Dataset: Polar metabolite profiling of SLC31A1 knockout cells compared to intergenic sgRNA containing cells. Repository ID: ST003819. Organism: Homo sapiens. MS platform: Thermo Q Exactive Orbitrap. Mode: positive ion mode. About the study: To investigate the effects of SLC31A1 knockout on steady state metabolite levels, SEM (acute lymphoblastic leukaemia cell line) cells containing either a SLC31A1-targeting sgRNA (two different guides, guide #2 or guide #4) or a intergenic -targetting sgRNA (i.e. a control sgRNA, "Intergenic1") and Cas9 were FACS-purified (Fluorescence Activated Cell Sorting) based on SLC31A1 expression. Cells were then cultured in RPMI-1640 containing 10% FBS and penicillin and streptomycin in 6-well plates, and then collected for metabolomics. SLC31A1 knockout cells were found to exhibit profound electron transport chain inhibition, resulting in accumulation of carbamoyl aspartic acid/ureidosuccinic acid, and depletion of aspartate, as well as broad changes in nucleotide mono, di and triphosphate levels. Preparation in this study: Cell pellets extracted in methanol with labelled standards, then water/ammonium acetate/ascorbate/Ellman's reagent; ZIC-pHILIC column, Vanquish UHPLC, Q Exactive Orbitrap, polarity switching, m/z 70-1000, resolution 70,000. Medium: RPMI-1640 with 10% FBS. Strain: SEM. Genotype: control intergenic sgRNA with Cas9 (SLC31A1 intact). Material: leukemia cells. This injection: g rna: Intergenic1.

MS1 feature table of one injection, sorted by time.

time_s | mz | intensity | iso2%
618 | 377.158 | 3.8e5 | -
618 | 103.039 | 2.2e5 | -
619 | 167.068 | 1.2e6 | -
619 | 138.055 | 1.1e6 | -
619 | 305.097 | 8.0e5 | -
619 | 188.052 | 7.5e5 | -
619 | 376.123 | 4.6e5 | -
619 | 184.142 | 4.6e5 | -
619 | 117.066 | 4.6e5 | -
619 | 259.092 | 4.5e5 | -
619 | 189.087 | 3.6e5 | -
619 | 111.055 | 3.4e5 | -
619 | 269.048 | 3.1e5 | -
619 | 757.086 | 3.0e5 | -
619 | 405.009 | 3.0e5 | -
619 | 73.065 | 2.9e5 | -
619 | 415.008 | 2.6e5 | -
619 | 318.118 | 2.6e5 | -
619 | 361.102 | 2.3e5 | -
619 | 283.044 | 2.3e5 | -
620 | 204.087 | 1.9e6 | -
620 | 212.055 | 1.8e6 | -
620 | 166.077 | 1.6e6 | -
620 | 359.060 | 1.0e6 | -
620 | 72.044 | 6.6e5 | -
620 | 227.066 | 5.3e5 | -
620 | 153.066 | 2.9e5 | -
620 | 109.101 | 2.9e5 | -
620 | 253.082 | 2.4e5 | -
620 | 576.176 | 2.2e5 | -
621 | 374.107 | 1.7e6 | -
621 | 196.081 | 9.7e5 | -
621 | 215.066 | 9.3e5 | -
621 | 270.044 | 9.0e5 | -
621 | 252.048 | 6.0e5 | -
621 | 542.135 | 2.7e5 | -
621 | 207.097 | 2.6e5 | -
621 | 324.059 | 2.5e5 | -
621 | 168.065 | 2.3e5 | -
622 | 197.056 | 3.2e5 | -
622 | 166.059 | 3.2e5 | -
623 | 276.119 | 3.2e5 | -
623 | 433.095 | 3.2e5 | -
623 | 315.118 | 2.9e5 | -
623 | 663.452 | 2.4e5 | -
625 | 197.092 | 8.8e5 | -
625 | 340.064 | 5.7e5 | -
625 | 245.077 | 5.5e5 | -
625 | 450.124 | 5.1e5 | -
625 | 185.056 | 4.7e5 | -
625 | 391.134 | 2.5e5 | -
626 | 174.076 | 2.0e6 | -
626 | 134.118 | 1.1e6 | -
626 | 266.123 | 2.9e5 | -
627 | 304.102 | 2.0e6 | -
627 | 197.045 | 7.2e5 | -
627 | 255.047 | 5.5e5 | -
627 | 286.092 | 4.8e5 | -
627 | 319.113 | 3.8e5 | -
627 | 114.055 | 2.3e5 | -
628 | 167.034 | 7.8e5 | -
628 | 156.065 | 6.2e5 | -
628 | 336.129 | 2.2e5 | -
629 | 171.040 | 8.2e5 | -
629 | 220.045 | 2.9e5 | -
629 | 143.082 | 2.7e5 | -
629 | 141.018 | 2.2e5 | -
630 | 231.097 | 2.2e6 | -
630 | 380.118 | 6.8e5 | -
630 | 166.050 | 3.5e5 | -
630 | 225.051 | 3.2e5 | -
630 | 305.027 | 2.7e5 | -
630 | 179.074 | 2.6e5 | -
630 | 401.118 | 2.3e5 | -
630 | 137.023 | 2.2e5 | -
631 | 289.053 | 1.4e6 | -
631 | 191.066 | 1.0e6 | -
631 | 173.044 | 1.0e6 | -
631 | 217.032 | 9.3e5 | -
631 | 274.092 | 4.9e5 | -
631 | 155.034 | 3.9e5 | -
631 | 269.106 | 3.1e5 | -
631 | 365.069 | 2.5e5 | -
631 | 365.206 | 2.3e5 | -
631 | 296.076 | 2.3e5 | -
631 | 273.060 | 2.2e5 | -
631 | 328.103 | 2.2e5 | -
633 | 280.102 | 1.3e6 | -
633 | 334.113 | 9.1e5 | -
633 | 249.060 | 8.9e5 | -
633 | 235.092 | 7.6e5 | -
633 | 269.077 | 5.4e5 | -
633 | 299.087 | 3.3e5 | -
633 | 389.118 | 2.6e5 | -
633 | 360.113 | 2.4e5 | -
634 | 217.082 | 8.4e5 | -
634 | 352.104 | 6.5e5 | -
634 | 329.097 | 3.1e5 | -
634 | 377.118 | 2.5e5 | -
634 | 241.031 | 2.3e5 | -
